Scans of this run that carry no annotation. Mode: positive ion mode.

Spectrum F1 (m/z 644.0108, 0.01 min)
644.0094  100
602.0217  18

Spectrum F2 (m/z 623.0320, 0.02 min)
623.0310  100
558.0143  24
541.0063  9
540.0038  76
477.9848  30
475.9886  16
457.9789  5
455.9818  15
415.9649  12
413.9692  10
393.9629  14
351.9506  6
331.9416  8
289.9286  5

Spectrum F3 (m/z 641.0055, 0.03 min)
622.0374  32
603.0301  35
602.0198  100

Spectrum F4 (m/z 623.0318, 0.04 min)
623.0315  100
558.0151  29
541.0057  9
540.0034  86
477.9850  32
475.9892  18
455.9821  15
415.9652  11
413.9715  11
395.9603  4
393.9621  16
351.9497  7
331.9416  9
289.9295  5

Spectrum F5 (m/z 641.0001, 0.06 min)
602.0249  100

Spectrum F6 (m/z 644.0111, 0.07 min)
644.0086  100
623.0330  4
603.0126  5
602.0226  40

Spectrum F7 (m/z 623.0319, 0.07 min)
623.0312  100
558.0151  28
541.0068  11
540.0035  91
477.9852  34
475.9892  17
457.9776  6
455.9829  16
415.9657  10
413.9699  12
393.9627  18
351.9502  7
331.9434  9
289.9296  6

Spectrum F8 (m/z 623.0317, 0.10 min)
623.0313  100
558.0145  28
541.0062  10
540.0038  90
477.9854  31
475.9891  20
457.9780  6
455.9814  16
415.9645  10
413.9698  12
393.9624  18
351.9498  7
331.9432  9
289.9299  6

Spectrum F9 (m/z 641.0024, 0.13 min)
603.0204  18
602.0181  100

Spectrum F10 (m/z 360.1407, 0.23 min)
239.0265  6
206.0527  7
206.0258  10
205.0475  14
187.0330  8
163.0349  22
145.0226  85
127.0099  67
115.0074  11
108.9968  24
99.0099  9
96.9946  42
84.9925  100
80.9963  7

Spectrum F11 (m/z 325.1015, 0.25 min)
235.0481  4
192.0662  15
176.0392  3
175.0340  100
174.0521  4
172.0252  19
145.0227  10
141.0034  6
127.0094  17
108.9951  5
99.0111  5
96.9945  7
84.9925  29
68.9946  4

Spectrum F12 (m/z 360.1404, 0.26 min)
239.0278  12
205.0473  10
192.0247  9
187.0317  22
163.0333  20
156.0097  11
145.0228  54
127.0101  63
118.0559  9
108.9963  19
99.0108  14
96.9947  40
84.9923  100
68.9942  12

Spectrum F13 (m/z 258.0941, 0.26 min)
258.0933  5
235.0491  4
185.0529  4
184.0508  54
166.0382  16
157.0084  5
126.0358  4
125.0118  5
124.9703  100
124.0095  64
118.0558  5
104.0740  72
98.9501  23
86.0606  31

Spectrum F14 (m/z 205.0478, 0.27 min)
205.0496  17
158.1025  10
145.0224  7
144.0743  16
144.0376  9
138.0277  12
128.0420  10
118.0556  14
99.0104  14
98.9424  12
96.9959  15
88.0506  8
84.9927  100
84.0453  8

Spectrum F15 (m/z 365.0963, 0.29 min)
365.0960  100
363.0760  5
215.0700  4
215.0423  4
209.0111  7
205.0482  4
203.0313  47
191.0009  4
187.0300  5
175.0348  16
156.0780  4
127.0105  5
116.9561  4
116.0405  4

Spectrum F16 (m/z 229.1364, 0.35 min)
229.1358  100
183.0911  5
172.0779  6
165.0789  7
143.0616  7
142.0584  99
124.0439  7
116.0394  7
114.0592  6
114.0238  14
98.0265  7
96.0470  5
84.0452  17
70.0271  13

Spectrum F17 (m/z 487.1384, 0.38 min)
487.1387  100
471.1472  2
469.1263  3
355.0929  2
353.0769  4
335.0639  9
309.0802  2
307.0639  6
305.0497  6
275.0620  3
257.0502  1
175.0334  6
136.0351  2
117.0239  1

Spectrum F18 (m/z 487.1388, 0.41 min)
487.1380  100
473.1573  2
471.1398  2
469.1250  1
353.0764  4
335.0633  6
309.0823  1
307.0671  3
305.0513  5
275.0633  3
270.0840  2
175.0336  4
139.0465  2
136.0354  1

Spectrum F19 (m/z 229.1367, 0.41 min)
229.1366  99
170.0579  7
152.9998  3
143.0613  6
142.0594  100
124.0467  7
114.0579  5
114.0232  16
105.0384  5
99.0306  4
98.0273  3
96.0473  4
84.0436  3
70.0268  18

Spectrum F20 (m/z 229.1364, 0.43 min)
229.1371  75
143.0651  4
142.0584  100
139.0434  4
126.0255  5
124.0446  7
114.0239  10
110.9458  4
98.9455  5
96.0466  15
93.0346  5
91.0196  7
84.0103  5
70.0264  10

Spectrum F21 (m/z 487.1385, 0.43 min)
487.1371  100
485.1214  3
373.1002  3
337.0796  3
335.0655  5
307.0597  4
305.0563  6
275.0590  6
245.0445  3
215.0329  9
175.0344  3
141.0622  3
139.0456  4
136.0340  5

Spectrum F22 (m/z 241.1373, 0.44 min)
241.1374  100
196.0749  8
153.0065  3
149.0714  2
144.0756  5
128.0779  4
98.0619  2
98.0264  3
96.0120  2
84.0451  15

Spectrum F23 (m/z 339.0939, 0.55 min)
339.0927  100
337.1399  5
337.0786  10
208.0740  6
176.9808  7
166.0613  8
127.0073  5
120.0488  16
103.0180  6

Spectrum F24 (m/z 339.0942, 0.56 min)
339.0920  100
337.0785  10
256.2480  6
222.0809  6
208.0721  5
130.0213  6
120.0498  15

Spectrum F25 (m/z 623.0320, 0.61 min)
623.0320  100
558.0153  29
541.0057  10
540.0039  94
477.9847  35
475.9893  23
457.9774  7
455.9822  20
415.9655  12
413.9703  14
393.9633  24
351.9506  9
331.9427  12
289.9292  6

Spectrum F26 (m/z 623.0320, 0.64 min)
623.0317  100
558.0142  30
541.0066  10
540.0040  87
477.9850  33
475.9893  21
457.9797  5
455.9824  18
415.9669  14
413.9699  12
393.9632  20
351.9493  9
331.9431  12
289.9293  6

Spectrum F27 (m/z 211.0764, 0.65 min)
176.9582  6
165.0711  5
133.0364  30
132.0279  100
121.0344  10
115.0256  7
106.0415  7
105.0367  81
104.0297  17
103.0192  8
95.0512  7
91.0190  6
81.0344  8
79.0192  16

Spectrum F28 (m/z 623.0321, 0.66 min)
623.0321  100
558.0141  29
541.0075  10
540.0040  82
477.9849  34
475.9893  19
457.9794  5
455.9819  17
415.9662  13
413.9698  12
393.9640  20
351.9491  7
331.9420  11
289.9301  6

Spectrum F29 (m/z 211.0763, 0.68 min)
147.0539  7
136.0244  6
133.0346  38
132.0278  87
123.0521  7
119.0547  8
117.0414  8
105.0372  100
104.0298  14
103.0216  7
95.0516  8
93.0358  9
91.0192  16
81.0319  7

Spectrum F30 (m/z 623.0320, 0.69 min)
623.0319  100
558.0148  29
541.0065  9
540.0037  90
477.9859  32
475.9893  20
457.9784  6
455.9819  18
415.9648  11
413.9708  12
393.9627  21
351.9490  8
331.9430  12
289.9283  6

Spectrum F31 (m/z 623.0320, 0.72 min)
623.0320  100
558.0146  30
541.0068  11
540.0037  89
477.9855  37
475.9884  21
457.9783  6
455.9829  19
415.9646  13
413.9694  14
393.9621  23
351.9500  8
331.9435  13
289.9296  5

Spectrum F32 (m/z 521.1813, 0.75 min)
521.1812  100
519.1653  12
504.1668  5
503.1723  7
413.1376  4
341.1083  13
211.0718  5
140.0403  7

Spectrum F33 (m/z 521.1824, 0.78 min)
521.1809  100
519.2126  6
519.1659  18
503.1698  11
413.1333  5
343.1229  7
295.1023  5

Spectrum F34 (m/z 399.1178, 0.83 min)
399.1190  52
369.0966  10
368.0938  19
367.0922  100
339.1049  5
335.0591  12
307.0596  6
305.0522  17
140.0419  9
115.9294  6

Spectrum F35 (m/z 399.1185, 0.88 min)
399.1180  29
369.0955  4
368.0930  18
367.0904  100
336.0668  5
335.0632  8
307.0661  3
305.0530  13
253.0484  3
217.0607  3
115.9283  4

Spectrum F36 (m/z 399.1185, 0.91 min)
399.1172  31
385.0997  2
368.0927  12
367.0903  100
337.0784  4
335.0637  16
306.0532  3
305.0522  7
133.9427  5
115.9276  4

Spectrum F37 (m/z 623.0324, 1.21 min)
623.0317  100
558.0146  33
541.0052  10
540.0043  90
477.9852  37
475.9893  22
457.9810  6
455.9828  19
415.9671  11
413.9707  14
393.9637  21
351.9500  9
331.9440  9
289.9304  7

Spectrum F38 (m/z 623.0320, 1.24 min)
623.0319  100
558.0161  32
541.0060  9
540.0044  92
477.9854  35
475.9899  22
457.9784  5
455.9828  19
415.9655  14
413.9698  14
393.9621  22
351.9503  7
331.9429  13
289.9298  7

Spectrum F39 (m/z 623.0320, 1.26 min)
623.0317  100
558.0147  33
541.0068  11
540.0041  97
477.9852  36
475.9886  22
457.9778  6
455.9827  19
415.9658  14
413.9700  14
393.9629  19
351.9509  10
331.9426  11
289.9294  8

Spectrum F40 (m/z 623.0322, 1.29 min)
623.0319  100
558.0145  29
541.0066  9
540.0037  86
477.9849  35
475.9892  22
457.9789  6
455.9820  17
415.9662  14
413.9702  14
393.9633  20
351.9514  7
331.9427  11
289.9307  6

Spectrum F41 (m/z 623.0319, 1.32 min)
623.0316  100
558.0151  28
541.0060  9
540.0033  87
477.9848  32
475.9886  20
457.9772  5
455.9825  17
415.9655  14
413.9694  13
393.9632  19
351.9500  8
331.9413  13
289.9297  6

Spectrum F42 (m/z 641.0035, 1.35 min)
622.0227  41
602.0193  100
317.4884  25

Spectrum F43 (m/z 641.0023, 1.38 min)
622.0217  35
603.0140  36
602.0152  100

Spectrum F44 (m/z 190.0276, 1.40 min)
190.0275  5
173.0200  3
163.0341  5
162.0297  100
145.0200  5
144.0174  42
117.0288  4
116.0186  29
89.0026  3

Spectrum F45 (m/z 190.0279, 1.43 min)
163.0332  8
162.0299  100
145.0204  4
144.0170  37
117.0226  2
116.0188  30
89.0036  10

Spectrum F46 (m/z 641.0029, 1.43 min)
602.0246  100

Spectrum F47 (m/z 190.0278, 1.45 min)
163.0336  10
162.0301  100
145.0215  3
144.0172  36
117.0226  3
116.0187  32
89.0033  11

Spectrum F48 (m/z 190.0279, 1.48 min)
163.0331  8
162.0300  100
145.0210  3
144.0173  41
117.0211  2
116.0189  32
89.0038  10

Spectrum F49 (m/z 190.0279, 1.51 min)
163.0334  8
162.0299  100
145.0202  4
144.0175  35
134.0330  2
117.0210  2
116.0186  33
89.0032  10

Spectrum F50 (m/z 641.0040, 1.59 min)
603.0187  17
602.0215  100

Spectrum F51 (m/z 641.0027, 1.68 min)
641.0118  14
603.0281  14
602.0220  100

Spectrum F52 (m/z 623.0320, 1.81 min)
623.0319  100
558.0150  30
541.0072  10
540.0039  88
477.9850  36
475.9897  22
457.9783  5
455.9831  18
415.9656  12
413.9686  13
393.9626  21
351.9485  8
331.9421  11
289.9294  6

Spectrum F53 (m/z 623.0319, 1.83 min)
623.0319  100
558.0139  25
541.0054  9
540.0040  83
477.9847  32
475.9893  18
457.9796  5
455.9814  15
415.9657  13
413.9695  12
393.9626  19
351.9504  8
331.9415  9
289.9291  6

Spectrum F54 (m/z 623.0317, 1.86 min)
623.0317  100
558.0150  29
541.0067  10
540.0034  89
477.9853  35
475.9895  20
457.9784  5
455.9816  21
415.9664  12
413.9698  15
393.9627  21
351.9507  8
331.9429  11
289.9296  7

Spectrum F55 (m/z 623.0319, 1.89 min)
623.0318  100
558.0144  30
541.0069  9
540.0037  93
477.9852  36
475.9892  22
455.9826  18
415.9662  14
413.9699  14
393.9630  22
351.9498  8
331.9440  12
289.9294  7
269.9216  5

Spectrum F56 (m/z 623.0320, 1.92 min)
623.0314  100
558.0146  28
541.0070  10
540.0035  82
477.9850  33
475.9896  21
457.9771  5
455.9818  16
415.9659  12
413.9695  10
393.9620  20
351.9497  8
331.9423  11
289.9295  6

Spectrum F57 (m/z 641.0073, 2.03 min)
603.0199  18
602.0216  100
359.0099  12

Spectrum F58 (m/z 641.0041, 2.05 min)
622.0364  29
603.0224  37
602.0219  100
175.0380  24

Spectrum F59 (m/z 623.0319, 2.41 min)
623.0314  100
558.0156  29
541.0070  10
540.0040  85
477.9851  32
475.9894  20
457.9792  6
455.9812  18
415.9653  15
413.9698  14
393.9623  21
351.9496  8
331.9422  11
289.9291  6

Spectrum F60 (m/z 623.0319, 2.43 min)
623.0315  100
558.0157  29
541.0064  8
540.0037  87
477.9844  35
475.9894  20
457.9803  6
455.9832  17
415.9654  12
413.9702  13
393.9626  21
351.9506  9
331.9416  11
289.9285  5

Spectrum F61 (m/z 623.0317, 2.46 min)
623.0319  100
558.0151  28
541.0064  9
540.0041  89
477.9855  34
475.9887  19
457.9776  6
455.9826  18
415.9651  12
413.9700  14
393.9627  20
351.9511  7
331.9438  9
289.9295  6

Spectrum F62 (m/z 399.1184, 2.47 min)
399.1183  100
397.1706  5
397.0989  3
290.9743  3
164.0465  3
161.0311  3
158.0928  4
152.0845  3

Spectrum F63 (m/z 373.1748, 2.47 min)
373.1731  100
371.1577  17
371.1166  7
346.9525  6
241.0979  7
203.0308  50
201.0154  31
195.1149  20
193.1032  10
177.0659  6
135.0883  6
121.0358  5
103.0222  6
86.0597  8

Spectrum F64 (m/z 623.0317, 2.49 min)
623.0321  100
558.0155  29
541.0050  9
540.0032  86
477.9845  31
475.9901  19
457.9791  6
455.9825  18
415.9654  13
413.9703  13
393.9633  22
351.9499  8
331.9422  12
289.9288  6

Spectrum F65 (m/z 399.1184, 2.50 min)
399.1180  100
397.1897  4
281.0851  7
279.0686  5
241.0539  4
213.1032  6
201.1065  5
184.0493  5
159.0996  4
143.0058  4
140.0409  5
133.9429  7
130.9717  5
115.9299  6

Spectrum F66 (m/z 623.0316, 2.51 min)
623.0316  100
558.0146  31
541.0065  10
540.0038  96
477.9847  35
475.9892  22
457.9785  5
455.9821  19
415.9656  13
413.9694  13
393.9622  20
351.9506  8
331.9426  12
289.9298  7

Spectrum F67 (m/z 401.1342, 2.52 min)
401.1341  100
399.1914  6
399.1185  69
223.1248  4
211.0981  5
200.0476  4
143.0045  11
133.9431  7
86.0589  4

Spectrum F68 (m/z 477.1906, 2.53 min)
477.1903  100
475.2547  4
475.1609  6
460.1906  5
459.1773  17
333.0744  4
299.1344  4
297.1149  19
231.0648  4
195.0778  5
167.0795  9
155.0052  4
153.1020  5
116.0406  4

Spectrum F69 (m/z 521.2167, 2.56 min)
521.2153  100
519.2022  51
505.2191  10
503.2082  18
349.0637  13
347.0825  17
343.1661  10
342.1522  8
341.1478  17
333.0565  8
281.1238  8
241.1231  11
193.0663  8
137.0163  7

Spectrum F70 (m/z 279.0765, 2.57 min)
279.0774  16
213.0934  20
205.0256  3
204.0235  56
186.0108  28
155.9857  44
125.0599  6
124.0570  100
123.0480  3
122.0409  8
108.0122  64
95.0260  5
93.0209  3
92.0148  24

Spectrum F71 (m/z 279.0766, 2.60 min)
279.0765  9
213.0939  21
204.0231  50
186.0109  23
155.9857  36
125.0600  6
124.0571  100
122.0412  8
110.0281  3
109.0156  3
108.0122  61
95.0257  4
93.0209  3
92.0146  27

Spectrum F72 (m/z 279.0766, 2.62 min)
279.0766  11
213.0930  23
205.0259  4
204.0232  55
186.0106  26
155.9854  47
125.0599  5
124.0573  100
122.0421  9
110.0290  3
109.0157  3
108.0124  66
95.0268  5
92.0149  29

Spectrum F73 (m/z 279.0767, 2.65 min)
279.0765  8
214.0983  5
213.0943  24
205.0241  6
204.0235  53
186.0105  24
155.9852  47
125.0601  7
124.0568  100
122.0416  9
120.0508  16
108.0123  69
95.0253  7
92.0153  30

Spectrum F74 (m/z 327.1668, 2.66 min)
327.1664  100
325.1523  13
325.1149  6
313.1183  15
312.1092  10
163.0168  4
161.0377  3
151.0505  3
147.0533  4
137.0322  4
119.0570  3
95.0182  4
86.0602  12

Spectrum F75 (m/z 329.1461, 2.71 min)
329.1464  100
327.1646  26
312.1182  7
199.1256  6
171.1229  13
171.0507  5
145.0721  6
135.0858  5
131.0570  6
105.0410  5
86.0627  7
72.0425  25

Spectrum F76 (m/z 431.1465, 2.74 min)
431.1466  100
429.2229  3
311.0967  4
309.0850  2
283.0403  2
262.0906  6
261.0858  3
247.0992  2
227.1074  12
202.0194  2
193.0130  2
184.0545  3
173.0204  4
158.0901  2

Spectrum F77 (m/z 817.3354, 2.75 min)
817.3360  100
815.3204  38
800.3326  4
799.3245  9
798.3074  1
797.3098  3
665.2657  2
637.2723  2
508.2374  3
507.2386  23
505.2177  1
489.2280  2
431.1462  2
275.0634  3

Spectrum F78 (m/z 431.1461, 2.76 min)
431.1441  100
429.2106  8
429.1664  6
428.1913  5
371.1289  5
311.0960  6
262.0993  4
261.0387  4
227.1066  14
190.9985  3
184.0489  5
181.0612  3
163.0136  3
143.0052  10

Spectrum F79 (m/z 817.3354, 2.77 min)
817.3339  100
815.3198  18
800.3251  2
799.3281  5
666.2683  1
665.2620  2
637.2677  1
508.2389  3
507.2383  11
490.2282  1
489.2213  2
417.1438  1
305.0723  1
275.0553  1

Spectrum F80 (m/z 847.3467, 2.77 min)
847.3497  100
845.3286  36
844.3430  3
830.3373  3
829.3359  6
545.1254  4
537.2533  5
508.2397  3
507.2375  11
289.0835  3
275.0627  4
227.1063  10
225.0898  2
223.0731  3

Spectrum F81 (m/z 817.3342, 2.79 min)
817.3362  100
815.3199  16
801.3260  1
800.3295  3
799.3238  8
665.2665  1
637.2673  3
508.2372  3
507.2412  11
489.2288  2
431.1407  1
417.1439  1
333.0680  1
275.0605  2

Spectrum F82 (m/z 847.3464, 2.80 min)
847.3469  100
845.3352  21
844.3270  4
830.3483  3
829.3379  5
545.1375  1
537.2479  2
535.2367  3
529.1539  1
507.2378  3
447.1173  2
305.0766  2
275.0650  2
227.1059  1

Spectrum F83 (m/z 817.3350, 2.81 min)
817.3346  100
815.3226  5
814.3505  1
800.3276  3
799.3228  6
781.3091  1
665.2673  1
637.2747  2
529.1579  1
508.2437  2
507.2397  6
489.2248  1
417.1576  2
275.0609  2

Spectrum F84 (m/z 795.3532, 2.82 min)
333.1786  14
293.0718  16
276.0644  9
275.0614  100
257.0491  15
247.0638  15
245.0494  15
229.0533  13
175.1464  9
159.0033  17
157.1328  28
145.0218  10
131.0044  9
99.0098  10

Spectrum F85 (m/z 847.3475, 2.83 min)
847.3458  100
845.3294  31
844.3154  4
829.3240  4
827.3119  2
697.2163  3
665.2651  2
545.1315  3
535.2352  2
507.2427  3
501.1151  2
417.1701  4
364.1077  2
257.0497  2

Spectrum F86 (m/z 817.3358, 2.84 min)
817.3354  100
815.3190  8
814.3353  1
800.3278  1
799.3192  6
665.2635  2
637.2722  2
508.2391  2
507.2366  3
505.2261  1
439.1394  1
417.1696  1
399.1935  1
275.0597  2

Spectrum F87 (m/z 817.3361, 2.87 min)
817.3384  100
815.3212  14
814.3201  2
800.3340  2
799.3248  6
665.2553  2
508.2480  2
507.2415  5
505.2253  1
490.2293  1
276.0663  1
275.0587  1
247.0654  1
229.0511  1

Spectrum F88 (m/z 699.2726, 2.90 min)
699.2651  13
697.2849  8
565.2372  6
564.2317  21
563.2303  84
535.2341  9
520.2417  29
519.2390  100
517.2261  12
507.2369  25
489.2288  14
357.1795  7
275.0629  6
215.0355  7

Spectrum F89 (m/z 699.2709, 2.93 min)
699.2700  22
697.2914  29
593.2438  14
564.2307  16
563.2286  86
549.2491  27
520.2482  29
519.2382  100
507.2357  38
489.2263  16
357.1761  9
355.1659  9
275.0657  9
215.0356  26

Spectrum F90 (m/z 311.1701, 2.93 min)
311.1703  100
309.1523  21
309.1216  10
223.0474  6
189.0695  5
181.9841  5
175.0519  5
163.0476  4
159.0550  5
145.0714  4
137.0668  4
135.0582  6
120.0518  10
109.0351  5

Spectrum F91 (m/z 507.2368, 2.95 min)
507.2363  48
505.2220  100
490.2272  6
489.2276  18
487.2096  6
399.1911  3
334.0709  4
333.0689  28
327.1646  7
201.0157  3
175.0330  3

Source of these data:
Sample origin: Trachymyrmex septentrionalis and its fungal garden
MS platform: impact HD
Study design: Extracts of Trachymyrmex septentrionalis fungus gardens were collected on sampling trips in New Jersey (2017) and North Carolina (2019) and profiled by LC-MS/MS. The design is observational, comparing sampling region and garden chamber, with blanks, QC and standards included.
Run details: material: fungus garden; latitude and longitude as deposited: 34.59 N, 78.45 W; extract: dichloromethane:methanol 2:1
Data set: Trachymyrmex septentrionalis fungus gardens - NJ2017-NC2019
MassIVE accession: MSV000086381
